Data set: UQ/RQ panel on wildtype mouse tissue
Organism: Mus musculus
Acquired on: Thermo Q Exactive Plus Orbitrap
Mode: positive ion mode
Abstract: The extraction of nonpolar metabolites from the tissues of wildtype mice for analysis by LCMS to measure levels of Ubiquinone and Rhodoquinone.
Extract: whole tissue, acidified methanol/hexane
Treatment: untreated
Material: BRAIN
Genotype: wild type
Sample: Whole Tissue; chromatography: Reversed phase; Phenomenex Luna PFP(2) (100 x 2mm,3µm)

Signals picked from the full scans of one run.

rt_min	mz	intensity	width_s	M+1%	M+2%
9.17	677.483	1.7e4	6	-	-
9.17	865.672	1.7e4	1	-	-
9.17	619.438	1.6e4	15	-	-
9.17	721.502	1.5e4	7	-	-
9.17	751.535	1.5e4	1	-	-
9.17	693.476	1.5e4	2	-	-
9.17	879.610	1.7e4	7	-	-
9.17	731.482	1.6e4	4	-	-
9.18	751.520	2.0e4	3	-	-
9.18	885.704	2.5e4	1	-	-
9.18	649.449	1.7e4	1	27	-
9.18	889.672	1.7e4	6	-	-
9.19	840.562	1.6e4	2	-	-
9.19	914.743	1.6e4	3	-	-
9.19	787.601	1.6e4	9	-	-
9.19	941.715	1.9e4	3	-	-
9.19	889.659	1.8e4	2	-	-
9.19	748.554	1.8e4	9	-	-
9.19	949.702	1.5e4	1	-	-
9.20	939.738	2.3e4	2	62	-
9.20	649.439	1.6e4	1	-	-
9.20	746.562	1.5e4	11	-	-
9.21	702.532	1.6e4	3	-	-
9.21	617.471	1.7e4	6	-	-
9.21	689.525	1.6e4	15	-	-
9.21	879.609	1.6e4	1	-	-
9.22	731.490	1.6e4	2	-	-
9.22	765.531	1.5e4	6	-	-
9.22	939.741	2.1e4	1	-	-
9.22	764.523	1.9e4	15	-	-
9.22	730.567	1.8e4	6	-	-
9.22	661.506	2.0e4	9	-	-
9.22	810.705	1.8e4	11	-	-
9.22	753.512	1.7e4	14	36	-
9.22	910.700	4.9e4	86	-	-
9.22	701.408	3.8e4	41	-	-
9.22	915.692	2.7e4	9	47	-
9.22	941.698	2.2e4	1	61	-
9.22	882.665	1.8e4	2	-	-
9.22	945.726	1.6e4	2	-	-
9.22	879.606	1.5e4	1	-	-
9.22	944.717	1.5e4	3	-	-
9.22	951.722	1.5e4	3	-	-
9.23	925.743	2.0e4	2	-	-
9.23	786.613	1.9e4	10	-	-
9.23	677.492	1.6e4	2	-	-
9.23	682.487	1.5e4	18	-	-
9.23	899.745	2.2e4	1	-	-
9.24	925.724	1.9e4	2	-	-
9.24	880.635	1.4e4	17	-	-
9.24	866.672	1.5e4	1	-	-
9.24	702.525	1.5e4	1	-	-
9.24	931.684	1.8e4	6	46	-
9.25	767.529	1.6e4	9	-	-
9.25	645.510	1.5e4	3	-	-
9.26	833.673	2.0e4	2	-	-
9.26	751.526	2.0e4	18	-	-
9.26	731.490	2.0e4	2	-	-
9.26	938.729	2.6e4	13	-	-
9.26	941.708	2.4e4	6	-	-
9.26	729.412	2.0e4	6	42	-
9.26	649.447	1.7e4	4	42	-
9.26	677.482	1.7e4	7	-	-
9.26	702.532	1.6e4	2	-	-
9.26	839.651	1.6e4	2	-	-
9.26	967.708	1.5e4	5	-	-
9.26	872.745	1.5e4	5	-	-
9.26	601.461	1.6e4	1	-	-
9.27	732.560	1.9e4	4	-	-
9.27	764.531	1.6e4	1	-	-
9.27	934.604	1.5e4	2	-	-
9.28	731.483	1.8e4	6	-	-
9.28	905.642	1.5e4	1	-	-
9.28	908.690	2.9e4	34	-	-
9.28	936.728	2.6e4	9	-	-
9.28	870.723	2.4e4	3	-	-
9.28	886.707	2.1e4	11	-	-
9.28	849.655	1.5e4	11	-	-
9.29	753.517	2.1e4	3	-	-
9.29	774.583	1.7e4	5	-	-
9.29	629.504	1.6e4	4	-	-
9.29	690.524	1.6e4	7	-	-
9.29	614.489	2.5e4	39	-	-
9.29	721.501	1.7e4	3	-	-
9.29	879.611	1.7e4	2	-	-
9.29	934.602	1.6e4	5	-	-
9.29	793.586	1.5e4	3	-	-
9.29	610.614	5.2e4	15	-	-
9.29	704.519	1.9e4	19	-	-
9.30	765.531	1.5e4	7	-	-
9.30	793.573	1.5e4	1	-	-
9.30	899.749	1.5e4	1	-	-
9.31	669.422	2.0e4	63	-	-
9.32	880.617	1.6e4	2	-	-
9.32	732.548	1.6e4	1	-	-
9.32	727.456	1.7e4	3	-	-
9.32	639.415	1.5e4	2	-	-
9.32	882.662	1.5e4	6	-	-
9.32	679.483	2.7e4	39	-	-
9.32	625.399	2.4e4	77	-	-
9.32	748.550	1.7e4	4	69	-
9.32	690.525	1.5e4	18	-	-
9.32	927.725	1.5e4	1	-	-
9.33	661.507	1.8e4	5	-	-
9.33	941.723	1.9e4	1	-	-
9.33	945.732	1.7e4	4	-	-
9.33	835.560	1.4e4	1	-	-
9.33	887.707	1.4e4	1	-	-
9.33	610.629	4.4e4	1	-	-
9.33	732.562	1.5e4	1	-	-
9.34	677.478	1.5e4	2	-	-
9.34	731.478	1.5e4	4	-	-
9.34	925.750	1.7e4	1	-	-
9.35	918.706	3.4e4	26	-	-
9.35	868.701	3.1e4	32	-	-
9.35	899.754	2.0e4	2	-	-
9.35	889.669	1.8e4	11	-	-
9.35	879.604	1.8e4	3	-	-
9.35	951.711	1.5e4	7	-	-
9.35	891.685	5.8e4	87	-	-
9.35	870.717	3.6e4	11	-	-
9.35	865.680	2.8e4	14	-	-
9.35	943.717	2.7e4	22	-	-
9.35	931.675	2.0e4	2	-	-
9.35	872.741	1.7e4	2	-	-
9.35	927.724	1.5e4	2	-	-
9.35	942.712	1.5e4	1	-	-
9.36	677.487	1.7e4	3	-	-
9.36	762.561	1.6e4	10	-	-
9.36	835.569	1.4e4	3	-	-
9.36	839.649	1.5e4	2	-	-
9.36	643.520	1.5e4	9	-	-
9.36	916.693	1.5e4	3	-	-
9.37	908.696	2.0e4	1	-	-
9.37	786.611	1.7e4	4	-	-
9.37	887.710	1.5e4	5	-	-
9.38	810.703	2.0e4	5	-	-
9.38	748.555	1.9e4	4	-	-
9.38	905.637	1.7e4	4	-	-
9.38	886.713	2.1e4	2	-	-
9.38	866.670	1.7e4	1	-	-
9.38	945.723	1.6e4	1	65	-
9.38	925.741	2.4e4	1	43	-
9.38	702.537	2.0e4	11	-	-
9.38	927.709	1.7e4	2	-	-
9.38	693.474	1.6e4	2	-	-
9.38	942.725	1.5e4	1	-	-
9.39	731.488	1.6e4	2	-	-
9.39	881.649	2.5e4	21	-	-
9.39	925.726	2.1e4	1	-	-
9.39	753.522	1.8e4	2	-	-
9.39	702.529	1.4e4	1	-	-
9.39	879.617	1.9e4	5	-	-
9.39	732.555	1.8e4	3	-	-
9.39	749.547	1.5e4	6	-	-
9.39	793.573	1.5e4	1	-	-
9.40	899.746	1.6e4	3	-	-
9.40	601.467	1.8e4	4	-	-
9.41	701.403	2.4e4	2	-	-
9.41	732.547	1.6e4	1	-	-
9.41	916.697	1.5e4	1	-	-
9.41	661.498	1.6e4	1	-	-
9.41	809.579	1.4e4	2	-	-
9.42	925.743	2.0e4	2	-	-
9.42	744.582	1.4e4	13	54	-
9.42	884.693	2.5e4	2	-	-
9.42	940.741	1.9e4	5	-	-
9.42	729.410	1.8e4	10	-	-
9.42	886.706	1.7e4	2	-	-
9.42	857.663	1.7e4	8	62	-
9.42	638.618	2.5e4	7	-	-
9.42	905.648	1.9e4	3	-	-
9.42	689.527	1.6e4	7	-	-
9.43	810.684	1.5e4	1	-	-
9.43	786.613	1.8e4	1	-	-
9.43	788.618	2.1e4	1	-	-
9.43	748.550	1.6e4	3	-	-
9.43	673.527	1.6e4	2	-	-
9.44	661.506	1.7e4	1	-	-
9.44	907.679	5.3e4	121	-	-
9.44	913.728	3.6e4	65	45	-
9.44	933.698	3.5e4	52	-	-
9.44	924.760	2.9e4	11	-	-
9.44	941.708	2.5e4	7	-	-
9.44	931.685	2.0e4	6	66	-
9.44	899.741	1.9e4	1	-	-
9.44	945.734	1.9e4	8	-	-
9.44	866.680	1.8e4	7	-	-
9.44	886.699	1.7e4	1	-	-
9.44	631.631	1.6e4	2	-	-
9.44	947.729	1.6e4	9	-	-
9.44	841.684	1.5e4	5	-	-
9.44	677.477	1.5e4	2	-	-
9.44	617.485	1.5e4	2	-	-
9.44	863.628	1.5e4	1	-	-
9.44	833.681	2.8e4	12	-	-
9.44	936.731	2.3e4	4	-	-
9.44	942.723	1.5e4	1	-	-
9.44	761.579	1.5e4	6	-	-
9.45	879.606	1.9e4	2	-	-
9.45	731.483	1.8e4	3	-	-
9.45	796.545	1.5e4	7	-	-
9.45	753.514	1.6e4	6	-	-
9.45	647.469	1.5e4	8	-	-
9.46	610.615	5.2e4	5	-	-
9.46	810.704	2.3e4	9	-	-
9.46	638.642	2.0e4	2	-	-
9.46	882.662	1.9e4	5	-	-
9.46	941.703	2.0e4	1	-	-
9.46	835.570	1.7e4	2	62	-
9.46	677.485	1.6e4	5	-	-
9.46	731.495	1.6e4	2	-	-
9.46	605.420	2.1e4	74	-	-
9.46	726.456	1.9e4	13	-	-
9.46	886.702	1.7e4	1	-	-
9.46	765.530	1.5e4	7	-	-
9.48	934.602	1.6e4	13	-	-
9.48	941.720	1.5e4	1	-	-
9.48	732.544	1.5e4	1	-	-
9.48	927.729	1.7e4	3	-	-
9.48	925.739	2.1e4	2	-	-
9.48	786.608	1.8e4	7	-	-
9.48	661.507	1.7e4	4	-	-
9.48	850.671	1.7e4	5	-	-
9.48	645.508	1.6e4	11	-	-
9.49	945.724	1.7e4	3	-	-
9.49	764.527	2.0e4	4	-	-
9.49	879.623	1.6e4	3	66	-
9.50	886.697	1.7e4	2	-	-
9.50	601.476	1.5e4	1	-	-
9.50	730.566	1.9e4	24	-	-
9.50	786.618	1.7e4	9	-	-
9.50	710.513	1.6e4	9	-	-
9.50	767.539	1.6e4	3	-	-
9.50	744.584	1.6e4	10	-	-
9.51	788.626	2.1e4	25	51	-
9.51	905.643	1.9e4	3	-	-
9.51	810.682	1.7e4	3	-	-
9.51	737.548	3.1e4	13	-	-
9.51	882.663	1.7e4	5	-	-
9.51	601.464	1.5e4	1	-	-
9.51	638.618	2.3e4	7	-	-
9.51	936.724	2.2e4	2	-	-
9.52	938.730	2.2e4	11	-	-
9.52	879.613	1.8e4	2	-	-
9.53	610.615	4.7e4	3	-	-
9.53	631.546	3.1e4	32	30	-
9.53	871.727	3.0e4	18	-	-
9.53	943.717	2.7e4	14	63	-
9.53	865.678	2.6e4	9	-	-
9.53	686.545	1.9e4	31	-	-
9.53	931.682	1.9e4	10	-	-
9.53	751.533	1.8e4	2	-	-
9.53	774.586	1.7e4	9	-	-
9.53	738.533	1.7e4	2	-	-
9.53	899.749	1.6e4	1	-	-
9.53	841.699	1.6e4	2	-	-
9.53	884.686	2.5e4	15	-	-
9.53	677.479	1.8e4	1	-	-
9.53	905.633	1.5e4	1	-	-
9.53	729.422	1.4e4	2	-	-
9.54	925.754	2.0e4	2	-	-
9.54	731.484	1.9e4	6	-	-
9.55	899.742	1.8e4	3	-	-
9.55	945.716	1.6e4	1	-	-
9.55	927.727	1.5e4	3	-	-
9.56	702.534	1.7e4	7	61	-
9.56	677.478	1.7e4	2	-	-
9.56	881.649	2.8e4	13	-	-
9.56	716.553	2.4e4	55	-	-
9.57	669.421	1.9e4	15	-	-
9.57	704.518	1.9e4	24	-	-
9.57	601.472	1.6e4	4	-	-
9.57	811.566	1.5e4	7	-	-
9.57	693.487	1.5e4	2	-	-
9.57	840.541	2.9e4	24	-	-
9.58	649.447	1.9e4	20	-	-
9.58	915.694	3.3e4	26	-	-
9.58	883.679	4.4e4	74	-	-
9.58	908.690	3.0e4	18	-	-
9.58	866.681	2.0e4	6	-	-
9.58	839.648	1.6e4	4	-	-
9.58	702.414	1.6e4	3	-	-
9.58	791.554	1.5e4	9	-	-
9.58	935.730	4.1e4	30	-	-
9.58	870.717	3.0e4	11	-	-
9.58	939.729	2.4e4	2	57	-
9.58	751.524	2.1e4	11	-	-
9.58	925.730	2.0e4	1	59	-
9.58	945.727	1.5e4	3	-	-
9.58	887.699	1.4e4	7	-	-
9.59	879.611	1.8e4	4	-	-
9.59	872.741	1.5e4	6	-	-
9.59	748.546	1.5e4	1	-	-
9.59	732.557	1.7e4	11	-	-
9.59	927.721	1.6e4	6	-	-
9.60	861.597	1.5e4	7	-	-
9.60	638.619	2.2e4	3	-	-
9.61	731.483	1.9e4	4	-	-
9.61	810.704	1.9e4	2	38	-
9.61	882.675	1.6e4	2	-	-
9.61	762.561	1.5e4	16	-	-
9.62	726.458	1.9e4	9	-	-
9.62	786.608	1.8e4	1	-	-
9.62	914.738	1.4e4	10	-	-
9.63	898.749	4.2e4	15	-	-
9.63	924.759	3.6e4	8	-	-
9.63	912.731	3.6e4	13	-	-
9.63	865.678	3.4e4	8	45	-
9.63	701.406	3.3e4	2	-	-
9.63	868.700	3.1e4	5	-	-
9.63	938.737	3.0e4	1	94	56
9.63	936.728	2.9e4	8	-	-
9.63	941.705	2.5e4	3	65	-
9.63	889.668	2.0e4	4	-	-
9.63	905.633	2.0e4	2	-	-
9.63	649.444	1.9e4	4	39	-
9.63	945.724	1.8e4	3	-	-
9.63	841.684	1.8e4	2	-	-
9.63	944.720	1.7e4	6	-	-
9.63	775.576	1.5e4	9	-	-
9.63	617.471	1.5e4	10	-	-
9.63	887.699	1.5e4	1	-	-
9.63	925.737	1.9e4	1	-	-
9.63	872.742	1.5e4	2	-	-
9.63	916.687	1.5e4	2	-	-
9.64	753.521	1.4e4	2	-	-
9.64	727.459	2.4e4	21	31	-
9.64	941.716	2.0e4	2	-	-
9.64	638.641	1.9e4	2	-	-
9.64	879.621	1.8e4	2	65	-
9.64	940.745	1.5e4	2	-	-
9.65	764.523	2.2e4	9	-	-
9.65	744.582	1.5e4	3	-	-
9.65	885.698	3.3e4	10	-	-
9.65	833.682	2.4e4	11	-	-
9.65	943.711	2.1e4	1	-	-
9.65	938.731	2.0e4	4	-	-
9.65	629.504	1.6e4	9	-	-
9.65	677.491	1.5e4	1	-	-
9.65	810.705	1.8e4	2	-	-
9.66	732.546	1.7e4	1	-	-
9.66	731.489	1.5e4	1	-	-
9.66	841.557	1.5e4	4	-	-
9.66	659.511	1.5e4	3	-	-
9.66	882.676	1.5e4	1	-	-
9.66	638.619	2.2e4	2	-	-
9.66	750.525	2.0e4	3	-	-
9.67	645.510	1.4e4	2	-	-
9.67	610.615	4.6e4	2	-	-
9.67	913.725	2.5e4	2	-	-
9.67	879.612	1.6e4	3	-	-
9.67	913.737	2.0e4	3	-	-
9.68	870.717	2.7e4	3	-	-
9.68	916.681	1.5e4	3	-	-
9.68	810.546	2.3e4	34	-	-
9.68	748.555	2.0e4	11	-	-
9.68	702.538	1.7e4	7	-	-
9.68	908.686	2.4e4	1	-	-
9.68	640.591	2.2e4	5	-	-
9.68	661.498	2.0e4	1	30	-
9.68	850.669	1.5e4	4	-	-
9.69	710.512	1.8e4	12	-	-
9.69	701.409	3.0e4	7	-	-
9.69	639.410	1.7e4	54	-	-
9.70	891.675	4.1e4	1	-	-
9.70	608.387	3.6e4	1	-	-
9.70	660.495	2.2e4	5	-	-
9.70	613.341	1.9e4	1	-	-
9.70	650.433	1.6e4	3	-	-
9.70	849.665	1.5e4	2	-	-
9.70	611.618	2.8e4	98	-	-
9.70	833.686	2.8e4	1	-	-
9.70	753.509	2.5e4	3	-	-
9.70	802.475	2.5e4	1	-	-
9.70	657.373	1.7e4	1	-	-
9.70	750.514	4.3e4	3	-	-
9.70	638.656	4.1e4	1	49	-
9.70	782.565	3.4e4	1	-	-
9.70	746.493	5.8e4	1	-	-
9.70	793.583	5.8e4	2	-	-
9.70	829.439	3.9e4	1	-	-
9.70	685.397	3.7e4	4	-	-
9.70	869.012	3.5e4	1	-	-
9.70	744.591	2.8e4	2	-	-
9.70	673.525	2.4e4	2	62	-
9.70	833.448	2.3e4	2	-	-
9.70	854.585	2.2e4	2	-	-
9.70	796.528	2.2e4	4	-	-
9.70	874.777	1.5e4	2	-	-
9.71	845.435	5.5e4	1	-	-
9.71	821.623	5.2e4	10	62	-
9.71	806.566	3.8e4	1	-	-
9.71	784.587	3.4e4	1	62	-
9.71	954.778	3.3e4	3	-	-
9.71	809.566	2.8e4	3	-	-
9.71	872.732	1.8e4	2	-	-
9.71	842.014	1.7e4	1	-	-
9.71	713.443	1.6e4	10	-	-
9.71	620.300	5.0e4	1	60	-
